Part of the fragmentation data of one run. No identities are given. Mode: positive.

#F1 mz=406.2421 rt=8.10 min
peak_mz               Relative intensity
===========================================
91.057                12
105.066               8
109.100               16
109.127               5
116.066               5
145.101               13
173.095               6
191.107               100
192.111               11
198.155               6

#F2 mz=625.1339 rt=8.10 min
peak_mz               Relative intensity
===========================================
177.056               49
178.057               11
272.101               4
287.057               100
287.235               4
288.057               18
289.055               4
321.094               6
335.174               5
339.105               11

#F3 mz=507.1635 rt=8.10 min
peak_mz               Relative intensity
===========================================
131.051               100
132.056               13
145.048               10
149.061               12
177.053               11
179.072               12
197.079               8
275.089               14
276.083               6
293.101               28

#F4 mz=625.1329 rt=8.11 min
peak_mz               Relative intensity
===========================================
177.055               55
178.057               7
287.056               100
288.058               17
289.064               3
321.115               4
339.103               7

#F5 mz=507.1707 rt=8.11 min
peak_mz               Relative intensity
===========================================
131.049               100
132.053               8
149.064               19
177.053               14
177.093               9
179.070               9
275.091               6
293.104               11
321.090               6
325.114               6

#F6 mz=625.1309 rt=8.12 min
peak_mz               Relative intensity
===========================================
177.056               45
178.060               5
287.055               100
288.058               15
321.098               4
339.110               7

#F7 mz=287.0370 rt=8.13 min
peak_mz               Relative intensity
===========================================
131.044               51
135.049               38
153.017               100
203.050               35

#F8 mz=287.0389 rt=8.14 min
peak_mz               Relative intensity
===========================================
115.080               21
118.077               19
119.087               19
132.074               22
152.107               17
153.019               100
195.001               24

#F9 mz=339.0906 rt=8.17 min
peak_mz               Relative intensity
===========================================
81.031                9
85.035                7
93.068                6
117.037               9
137.095               7
145.029               33
146.034               7
177.055               100
178.058               15
189.089               8

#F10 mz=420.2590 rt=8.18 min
peak_mz               Relative intensity
===========================================
84.043                4
91.055                12
135.045               4
145.099               12
163.111               7
173.098               8
191.106               100
192.115               9
209.115               7
212.166               26

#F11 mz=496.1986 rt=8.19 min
peak_mz               Relative intensity
===========================================
105.067               19
123.080               15
131.047               8
133.067               25
147.042               6
149.061               14
151.076               100
152.078               11
169.083               7
279.085               5

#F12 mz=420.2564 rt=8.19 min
peak_mz               Relative intensity
===========================================
91.054                11
105.068               6
145.099               14
149.056               4
163.116               6
173.095               5
191.106               100
192.111               9
212.164               33
213.166               5

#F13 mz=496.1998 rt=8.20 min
peak_mz               Relative intensity
===========================================
105.068               17
123.083               18
131.055               6
133.068               27
134.064               6
148.048               4
149.059               4
151.076               100
169.084               12
177.055               4

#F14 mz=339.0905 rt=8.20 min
peak_mz               Relative intensity
===========================================
81.070                5
107.083               6
131.045               6
145.027               23
147.099               6
161.108               6
177.055               100
178.057               11
191.107               6
227.171               7

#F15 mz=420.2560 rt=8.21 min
peak_mz               Relative intensity
===========================================
91.053                9
102.054               3
145.101               13
163.114               8
173.100               5
191.107               100
192.112               11
209.118               3
212.164               35
213.165               4

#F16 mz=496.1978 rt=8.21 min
peak_mz               Relative intensity
===========================================
105.069               15
123.079               36
131.047               10
132.050               6
133.065               28
149.060               9
151.075               100
152.077               15
169.086               15
177.054               9

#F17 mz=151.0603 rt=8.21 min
peak_mz               Relative intensity
===========================================
77.039                29
78.043                5
79.054                13
93.065                5
103.054               100
104.057               29
108.056               11
123.080               12
131.047               11
132.052               6

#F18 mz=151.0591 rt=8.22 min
peak_mz               Relative intensity
===========================================
77.037                30
79.052                7
91.054                5
103.054               100
104.058               33
107.049               15
108.053               5
123.080               12
131.052               10
132.050               6

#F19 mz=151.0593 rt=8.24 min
peak_mz               Relative intensity
===========================================
77.039                57
78.040                14
79.053                7
103.054               100
104.058               36
105.047               11
107.050               14
108.056               17
123.079               17
131.052               11

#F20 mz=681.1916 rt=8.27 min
peak_mz               Relative intensity
===========================================
145.022               8
175.068               12
177.055               100
178.057               12
195.059               9
195.085               7
321.098               10
324.154               6
325.104               10
339.096               12

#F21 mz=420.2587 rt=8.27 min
peak_mz               Relative intensity
===========================================
91.054                11
102.056               6
145.100               12
163.115               7
173.095               10
191.109               100
192.108               10
209.120               5
212.164               30
213.169               6

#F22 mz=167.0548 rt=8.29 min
peak_mz               Relative intensity
===========================================
77.038                100
78.043                7
79.053                12
81.033                14
91.054                88
93.070                42
95.049                8
103.052               6
105.047               6
121.064               15

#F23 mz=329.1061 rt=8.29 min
peak_mz               Relative intensity
===========================================
69.035                5
85.027                12
91.055                6
93.071                44
121.064               77
122.068               11
139.078               5
149.061               53
167.071               100
168.075               13

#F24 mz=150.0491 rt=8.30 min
peak_mz               Relative intensity
===========================================
77.038                93
78.045                24
79.051                9
81.033                18
91.054                100
93.068                17
103.056               34
121.065               17
131.050               17
134.038               11

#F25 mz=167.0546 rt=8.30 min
peak_mz               Relative intensity
===========================================
77.038                100
78.043                9
79.055                11
81.033                14
91.055                80
93.070                65
95.049                10
103.054               12
105.045               10
121.067               13

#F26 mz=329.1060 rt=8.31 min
peak_mz               Relative intensity
===========================================
69.033                6
77.039                6
85.028                14
91.057                8
93.069                40
121.065               85
122.069               7
149.060               56
167.070               100
168.074               9

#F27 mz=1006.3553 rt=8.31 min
peak_mz               Relative intensity
===========================================
167.070               58
168.073               4
297.111               7
329.121               100
330.126               15
331.128               4
495.190               7
512.211               8
513.218               3

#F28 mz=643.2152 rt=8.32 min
peak_mz               Relative intensity
===========================================
121.066               5
149.060               100
150.062               13
167.071               80
168.075               11
311.116               8

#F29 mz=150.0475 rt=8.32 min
peak_mz               Relative intensity
===========================================
77.038                100
78.044                12
91.054                75
92.060                9
93.070                16
103.054               14
105.044               13
121.066               13
131.049               23
134.038               9

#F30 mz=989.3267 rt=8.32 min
peak_mz               Relative intensity
===========================================
149.060               20
167.070               100
168.074               9
297.113               10
311.115               5
329.123               76
330.127               13
491.175               4

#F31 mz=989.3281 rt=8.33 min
peak_mz               Relative intensity
===========================================
149.059               21
167.070               100
168.075               6
297.112               8
311.116               3
329.123               70
330.126               14
491.176               5

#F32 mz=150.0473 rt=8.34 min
peak_mz               Relative intensity
===========================================
65.039                6
77.038                100
78.045                11
91.054                62
93.070                19
103.054               12
105.044               7
121.065               17
131.049               22
134.037               10

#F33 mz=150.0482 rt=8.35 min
peak_mz               Relative intensity
===========================================
77.038                100
78.045                15
81.033                11
91.054                72
92.059                9
93.071                16
103.054               12
121.065               19
131.049               27
134.035               14

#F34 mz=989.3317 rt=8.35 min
peak_mz               Relative intensity
===========================================
149.060               19
167.070               100
168.073               7
297.112               8
311.111               3
329.123               66
330.126               11
491.177               4

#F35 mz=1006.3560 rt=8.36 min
peak_mz               Relative intensity
===========================================
149.057               5
167.070               49
168.075               5
297.106               7
329.124               100
330.124               16
495.186               4
512.210               8

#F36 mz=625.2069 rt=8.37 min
peak_mz               Relative intensity
===========================================
121.067               8
131.052               8
149.060               100
150.061               14
167.071               53
177.052               6
195.060               5
293.101               15
311.115               7
625.215               6

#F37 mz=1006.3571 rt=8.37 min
peak_mz               Relative intensity
===========================================
149.060               7
167.070               67
168.074               4
297.111               4
329.122               100
330.123               16
495.185               5
512.219               11

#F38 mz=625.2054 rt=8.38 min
peak_mz               Relative intensity
===========================================
121.064               7
131.052               7
149.059               100
150.065               11
167.070               48
168.073               5
177.052               5
247.104               5
293.107               10
311.115               7

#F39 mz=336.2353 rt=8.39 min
peak_mz               Relative intensity
===========================================
93.071                29
95.085                22
105.070               18
109.102               98
133.101               43
135.115               100
149.135               21
163.151               20
177.166               20
301.213               32

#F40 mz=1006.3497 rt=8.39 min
peak_mz               Relative intensity
===========================================
149.058               3
167.070               51
168.078               4
297.111               5
329.124               100
330.128               15
331.129               3
495.184               6
512.213               7

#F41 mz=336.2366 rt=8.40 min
peak_mz               Relative intensity
===========================================
93.070                31
95.086                19
109.101               89
111.117               27
121.102               17
133.100               27
135.117               100
149.131               26
191.107               19
301.215               22

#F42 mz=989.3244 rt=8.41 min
peak_mz               Relative intensity
===========================================
149.059               25
167.070               100
168.074               10
297.112               7
311.108               4
329.123               66
330.124               11
491.176               4

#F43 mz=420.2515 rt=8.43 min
peak_mz               Relative intensity
===========================================
91.055                7
105.071               3
145.102               12
163.110               7
173.096               8
191.108               100
192.108               13
209.116               4
212.165               32
213.168               4

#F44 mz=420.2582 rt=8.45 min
peak_mz               Relative intensity
===========================================
91.054                9
135.042               6
145.102               10
163.111               8
173.104               5
191.106               100
192.112               11
212.164               30
213.165               4
402.248               4

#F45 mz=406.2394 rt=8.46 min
peak_mz               Relative intensity
===========================================
91.054                19
102.054               11
109.100               15
135.045               11
145.102               29
163.113               13
191.107               100
192.112               18
198.150               13
209.119               9

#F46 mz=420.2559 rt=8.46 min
peak_mz               Relative intensity
===========================================
91.055                12
102.056               7
135.118               6
145.100               12
163.114               14
191.107               100
209.118               7
212.164               41
213.165               7
402.283               5

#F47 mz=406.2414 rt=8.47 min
peak_mz               Relative intensity
===========================================
91.054                24
145.102               22
147.115               7
149.055               8
163.114               8
175.108               9
191.107               100
192.109               21
198.149               16
209.121               14

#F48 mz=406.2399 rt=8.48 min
peak_mz               Relative intensity
===========================================
91.055                16
93.070                7
145.102               19
163.112               13
173.093               12
174.102               8
191.106               100
192.107               19
198.151               10
209.120               7

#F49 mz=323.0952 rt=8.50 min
peak_mz               Relative intensity
===========================================
111.043               4
117.034               3
137.058               3
145.030               29
177.055               100
178.059               12
191.107               4
201.118               3

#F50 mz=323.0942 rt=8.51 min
peak_mz               Relative intensity
===========================================
117.031               3
145.029               24
146.031               3
163.038               3
177.055               100
178.058               10

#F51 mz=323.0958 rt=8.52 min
peak_mz               Relative intensity
===========================================
145.029               27
146.033               3
177.055               100
178.058               13

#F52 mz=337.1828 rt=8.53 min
peak_mz               Relative intensity
===========================================
81.070                36
93.069                49
109.100               35
111.081               28
133.102               34
145.030               29
145.101               29
177.054               100
191.106               32
318.241               26

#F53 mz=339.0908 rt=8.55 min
peak_mz               Relative intensity
===========================================
81.032                14
93.070                14
111.081               26
127.078               11
145.031               45
145.065               19
147.079               11
177.054               100
283.168               12
301.170               11

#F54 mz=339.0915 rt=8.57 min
peak_mz               Relative intensity
===========================================
81.033                14
91.052                10
93.070                11
109.035               10
127.071               10
145.027               37
145.062               15
147.079               10
177.053               100
178.057               17

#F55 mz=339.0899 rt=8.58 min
peak_mz               Relative intensity
===========================================
81.032                11
81.068                18
85.029                17
93.070                14
145.029               45
145.097               15
149.102               10
177.057               100
178.058               24
191.103               10

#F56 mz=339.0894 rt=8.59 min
peak_mz               Relative intensity
===========================================
81.033                14
93.071                9
95.088                8
105.067               8
111.077               12
145.028               39
145.065               11
147.079               8
177.056               100
178.053               14

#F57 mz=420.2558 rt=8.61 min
peak_mz               Relative intensity
===========================================
91.055                9
135.044               5
145.100               9
163.111               8
173.094               5
191.108               100
192.109               15
209.118               5
212.165               37
213.169               4

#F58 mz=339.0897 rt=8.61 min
peak_mz               Relative intensity
===========================================
81.033                12
85.029                9
109.028               8
111.081               13
113.097               7
145.028               39
145.062               9
177.055               100
178.061               14
283.159               7

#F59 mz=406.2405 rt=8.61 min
peak_mz               Relative intensity
===========================================
91.055                16
109.100               9
145.104               15
163.113               16
175.108               13
191.108               100
192.106               20
193.122               8
198.151               21
209.113               10

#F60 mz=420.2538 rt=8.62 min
peak_mz               Relative intensity
===========================================
91.055                8
102.056               5
105.071               4
145.099               14
163.113               9
173.098               6
191.106               100
192.111               10
209.109               5
212.165               36

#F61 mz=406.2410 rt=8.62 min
peak_mz               Relative intensity
===========================================
91.054                13
105.069               9
145.101               20
163.115               10
173.094               15
175.113               10
191.107               100
192.113               10
198.147               25
209.114               12

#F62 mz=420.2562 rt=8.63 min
peak_mz               Relative intensity
===========================================
91.057                6
145.101               10
147.116               4
163.109               6
173.094               8
191.106               100
192.109               14
209.117               8
212.164               30
213.167               4

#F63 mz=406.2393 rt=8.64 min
peak_mz               Relative intensity
===========================================
91.056                19
145.105               7
147.121               8
149.061               7
173.098               11
175.113               10
191.105               100
192.110               16
198.147               22
212.162               8

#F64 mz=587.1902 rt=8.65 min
peak_mz               Relative intensity
===========================================
131.050               11
177.054               100
178.059               9
231.110               4
321.095               8
339.108               12

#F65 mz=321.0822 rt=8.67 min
peak_mz               Relative intensity
===========================================
81.072                6
105.073               8
109.101               14
119.087               5
137.060               5
145.029               32
145.099               5
149.059               8
177.054               100
178.063               7

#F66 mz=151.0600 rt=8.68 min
peak_mz               Relative intensity
===========================================
67.052                20
77.039                36
79.054                42
105.071               17
107.049               100
108.056               94
121.066               22
122.074               13
123.081               96
124.079               18

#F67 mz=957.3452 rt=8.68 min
peak_mz               Relative intensity
===========================================
133.065               82
134.069               6
151.076               100
152.078               10
169.084               18
311.117               6
313.127               24
317.139               8
331.141               11
479.191               6

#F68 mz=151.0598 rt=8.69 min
peak_mz               Relative intensity
===========================================
67.054                21
77.039                20
79.054                29
103.055               9
105.069               14
107.049               71
108.057               73
121.063               15
122.072               14
123.081               100

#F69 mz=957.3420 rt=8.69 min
peak_mz               Relative intensity
===========================================
133.065               82
134.069               6
151.075               100
152.079               7
169.087               14
313.127               22
314.133               3
317.138               6
331.137               11
479.187               5

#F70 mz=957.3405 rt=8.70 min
peak_mz               Relative intensity
===========================================
133.065               84
134.069               6
151.075               100
152.079               8
169.086               12
311.113               4
313.128               19
317.138               7
331.139               10
479.192               6

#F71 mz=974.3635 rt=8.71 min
peak_mz               Relative intensity
===========================================
133.065               85
151.076               100
169.085               12
311.111               8
313.130               28
317.141               19
331.140               21
479.193               44
480.194               11
496.216               33

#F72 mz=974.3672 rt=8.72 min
peak_mz               Relative intensity
===========================================
133.065               80
151.076               100
152.080               11
169.086               12
313.129               25
317.139               24
331.140               26
479.194               56
480.196               14
496.218               34

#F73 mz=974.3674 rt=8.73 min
peak_mz               Relative intensity
===========================================
133.064               77
151.075               100
152.077               9
169.084               10
313.127               31
317.135               19
331.137               26
479.191               48
480.198               15
496.216               32

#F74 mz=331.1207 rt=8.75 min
peak_mz               Relative intensity
===========================================
69.032                25
81.069                21
85.028                22
91.054                15
95.086                54
105.071               84
107.084               17
123.080               67
151.076               100
169.084               25

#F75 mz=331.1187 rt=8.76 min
peak_mz               Relative intensity
===========================================
81.068                35
85.027                30
91.054                24
93.070                24
95.086                87
105.069               83
109.063               34
123.081               78
151.077               100
169.085               33

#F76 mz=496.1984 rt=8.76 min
peak_mz               Relative intensity
===========================================
95.085                7
105.070               23
123.081               19
124.081               6
133.064               46
134.065               6
151.075               100
152.076               8
169.092               8
295.118               5

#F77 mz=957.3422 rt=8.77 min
peak_mz               Relative intensity
===========================================
133.065               83
134.068               7
151.075               100
152.078               9
169.085               12
311.114               4
313.129               21
317.139               8
331.139               10
479.190               6

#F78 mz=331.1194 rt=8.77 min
peak_mz               Relative intensity
===========================================
81.069                27
91.054                36
93.071                43
95.086                71
105.070               62
107.086               23
109.066               18
123.079               60
133.065               13
151.074               100

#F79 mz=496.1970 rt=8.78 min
peak_mz               Relative intensity
===========================================
67.060                4
79.058                4
105.071               18
123.081               24
133.065               32
150.075               4
151.075               100
152.079               13
169.090               8
207.141               5

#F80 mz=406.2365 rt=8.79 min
peak_mz               Relative intensity
===========================================
91.055                26
105.068               10
109.101               9
145.101               19
163.109               11
173.096               7
175.120               8
191.108               100
192.116               20
198.149               21

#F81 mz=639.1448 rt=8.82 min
peak_mz               Relative intensity
===========================================
177.054               43
207.062               26
208.070               6
301.073               100
301.193               5
302.073               18
339.110               7
639.147               8

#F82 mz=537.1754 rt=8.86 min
peak_mz               Relative intensity
===========================================
177.055               100
178.057               10
181.085               6
321.097               5
339.110               16
340.112               3

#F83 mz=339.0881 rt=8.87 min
peak_mz               Relative intensity
===========================================
77.042                7
81.036                12
85.028                10
93.068                11
145.031               20
145.095               8
147.077               7
149.062               7
177.056               100
178.058               7

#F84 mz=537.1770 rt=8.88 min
peak_mz               Relative intensity
===========================================
177.054               100
178.057               14
181.087               6
195.066               3
321.099               7
339.109               12
340.108               3

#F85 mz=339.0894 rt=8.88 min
peak_mz               Relative intensity
===========================================
81.033                14
85.029                21
89.041                5
95.087                5
109.029               8
117.035               10
145.028               46
159.076               5
177.054               100
178.060               11

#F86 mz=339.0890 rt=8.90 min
peak_mz               Relative intensity
===========================================
81.032                14
85.031                4
145.029               29
146.033               4
149.063               4
155.086               4
159.108               4
177.054               100
178.056               11
195.087               4

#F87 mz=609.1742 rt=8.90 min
peak_mz               Relative intensity
===========================================
131.049               11
177.054               100
178.058               9
253.088               4
321.095               5
339.107               14

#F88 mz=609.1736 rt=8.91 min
peak_mz               Relative intensity
===========================================
131.049               13
177.055               100
178.057               9
253.085               5
321.097               5
339.107               12

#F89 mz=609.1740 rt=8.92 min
peak_mz               Relative intensity
===========================================
131.048               11
177.055               100
178.058               10
253.084               4
321.097               5
339.108               14

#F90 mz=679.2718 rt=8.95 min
peak_mz               Relative intensity
===========================================
97.030                20
133.102               12
167.036               74
177.053               61
178.052               10
191.144               14
209.153               17
245.080               11
291.085               100
309.096               36

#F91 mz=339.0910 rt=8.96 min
peak_mz               Relative intensity
===========================================
69.030                5
81.034                10
85.027                9
93.066                5
109.023               5
117.031               5
135.115               6
145.029               36
177.055               100
178.055               13

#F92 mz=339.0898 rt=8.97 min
peak_mz               Relative intensity
===========================================
69.037                4
81.032                6
85.028                6
97.036                5
117.034               7
145.026               35
146.029               5
177.055               100
178.058               11
321.114               7

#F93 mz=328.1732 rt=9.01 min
peak_mz               Relative intensity
===========================================
132.085               27
146.100               18
147.082               20
158.095               48
202.123               100
203.132               16
264.175               14
282.183               25
292.169               18
310.178               52

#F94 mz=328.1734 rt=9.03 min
peak_mz               Relative intensity
===========================================
121.101               12
132.081               20
158.096               43
186.124               13
202.121               100
203.128               11
264.173               11
282.185               17
292.170               18
310.181               39

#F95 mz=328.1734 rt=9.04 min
peak_mz               Relative intensity
===========================================
132.080               20
147.082               25
158.096               62
202.123               100
203.127               14
264.172               14
282.183               33
292.174               16
310.179               49
311.180               19

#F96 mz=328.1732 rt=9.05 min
peak_mz               Relative intensity
===========================================
121.099               14
132.081               32
147.078               34
158.096               62
202.123               100
203.125               14
264.171               16
282.186               31
292.166               23
310.177               58

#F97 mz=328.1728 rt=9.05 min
peak_mz               Relative intensity
===========================================
121.102               16
132.081               27
146.097               17
147.079               35
158.096               53
202.123               100
203.126               17
282.186               28
292.169               27
310.178               61

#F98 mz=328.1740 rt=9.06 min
peak_mz               Relative intensity
===========================================
121.100               20
132.081               30
147.081               22
158.097               54
202.122               100
264.172               15
282.184               38
292.167               19
310.183               56
311.180               16

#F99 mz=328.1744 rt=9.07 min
peak_mz               Relative intensity
===========================================
132.082               23
146.059               17
147.078               26
158.097               59
186.126               18
202.123               100
203.126               21
282.185               36
292.168               29
310.183               72

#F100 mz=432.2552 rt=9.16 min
peak_mz               Relative intensity
===========================================
91.055                15
114.053               16
116.073               12
131.047               14
145.101               14
163.110               13
173.097               13
191.105               100
192.110               20
224.163               86

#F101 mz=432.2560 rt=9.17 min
peak_mz               Relative intensity
===========================================
91.052                12
114.054               14
145.097               11
163.111               11
191.106               100
192.110               14
209.113               9
222.142               6
224.166               64
225.168               9

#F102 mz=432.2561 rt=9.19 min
peak_mz               Relative intensity
===========================================
91.053                9
114.055               16
145.101               12
163.113               12
173.098               7
191.106               100
192.110               17
209.114               8
224.165               65
225.164               14

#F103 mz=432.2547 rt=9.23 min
peak_mz               Relative intensity
===========================================
91.053                16
114.056               11
145.101               17
163.110               8
173.092               15
191.107               100
192.106               17
209.113               5
224.165               65
225.177               9

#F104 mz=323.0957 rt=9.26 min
peak_mz               Relative intensity
===========================================
109.058               5
117.032               7
145.028               39
146.030               7
149.113               5
163.037               6
177.053               100
177.124               6
178.059               17
191.069               4

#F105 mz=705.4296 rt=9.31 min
peak_mz               Relative intensity
===========================================
191.108               15
192.107               4
209.117               100
210.122               12
210.161               4
317.214               18
318.217               5
335.220               19
336.222               4

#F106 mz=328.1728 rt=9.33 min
peak_mz               Relative intensity
===========================================
79.055                34
132.083               38
146.090               43
147.084               30
158.098               100
186.125               30
202.120               38
230.149               27
292.175               29
310.185               71

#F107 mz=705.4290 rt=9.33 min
peak_mz               Relative intensity
===========================================
167.111               6
168.160               7
191.103               23
209.115               100
210.122               13
210.168               7
317.213               22
318.211               10
335.216               20
353.242               7

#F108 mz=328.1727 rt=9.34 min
peak_mz               Relative intensity
===========================================
93.071                31
120.083               23
132.082               54
146.097               40
147.080               26
158.095               100
186.126               28
202.123               34
292.169               25
310.182               44

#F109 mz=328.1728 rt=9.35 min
peak_mz               Relative intensity
===========================================
121.092               25
132.082               49
146.098               47
147.082               33
158.095               100
159.103               25
186.128               39
230.165               26
292.172               27
310.180               37

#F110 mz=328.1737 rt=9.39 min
peak_mz               Relative intensity
===========================================
93.069                20
132.083               55
146.098               38
158.098               100
159.099               22
186.126               30
202.121               20
230.150               31
292.169               36
310.179               45

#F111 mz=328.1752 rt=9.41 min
peak_mz               Relative intensity
===========================================
121.101               32
132.080               46
146.096               46
147.078               29
158.096               100
186.127               32
202.123               35
230.152               34
292.167               35
310.181               54

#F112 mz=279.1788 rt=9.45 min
peak_mz               Relative intensity
===========================================
95.085                10
105.071               14
117.070               26
131.085               28
145.101               60
159.119               53
160.124               11
173.129               11
201.162               100
202.168               10

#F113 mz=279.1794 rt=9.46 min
peak_mz               Relative intensity
===========================================
93.069                13
105.070               22
117.070               26
119.085               17
131.084               26
145.101               56
159.117               61
173.131               12
201.163               100
202.167               17

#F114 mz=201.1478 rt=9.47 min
peak_mz               Relative intensity
===========================================
91.056                33
105.069               81
117.069               100
119.083               31
130.076               35
131.085               85
143.085               25
144.094               23
145.101               76
159.118               64

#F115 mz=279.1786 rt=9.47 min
peak_mz               Relative intensity
===========================================
81.069                12
105.070               17
117.071               25
119.086               10
131.085               19
145.101               50
159.117               50
173.131               12
201.163               100
202.167               13

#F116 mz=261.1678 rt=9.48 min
peak_mz               Relative intensity
===========================================
81.069                21
91.056                22
105.070               38
107.085               21
117.069               39
119.085               22
131.087               39
145.101               100
159.117               64
201.163               86

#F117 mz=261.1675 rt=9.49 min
peak_mz               Relative intensity
===========================================
91.054                18
95.085                16
105.071               28
117.069               40
119.085               18
131.085               42
145.102               100
159.116               67
173.133               17
201.164               96

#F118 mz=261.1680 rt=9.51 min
peak_mz               Relative intensity
===========================================
93.070                18
105.070               24
109.102               15
117.070               33
119.086               16
131.086               36
145.101               100
159.117               64
173.133               18
201.164               81

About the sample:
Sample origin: Eremophila arenaria
Mass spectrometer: micrOTOF-Q II
Preparation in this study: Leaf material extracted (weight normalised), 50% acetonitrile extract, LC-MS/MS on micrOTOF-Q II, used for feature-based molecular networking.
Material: leaf extract
Phylogenetic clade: h
Setting: eremean
Dataset: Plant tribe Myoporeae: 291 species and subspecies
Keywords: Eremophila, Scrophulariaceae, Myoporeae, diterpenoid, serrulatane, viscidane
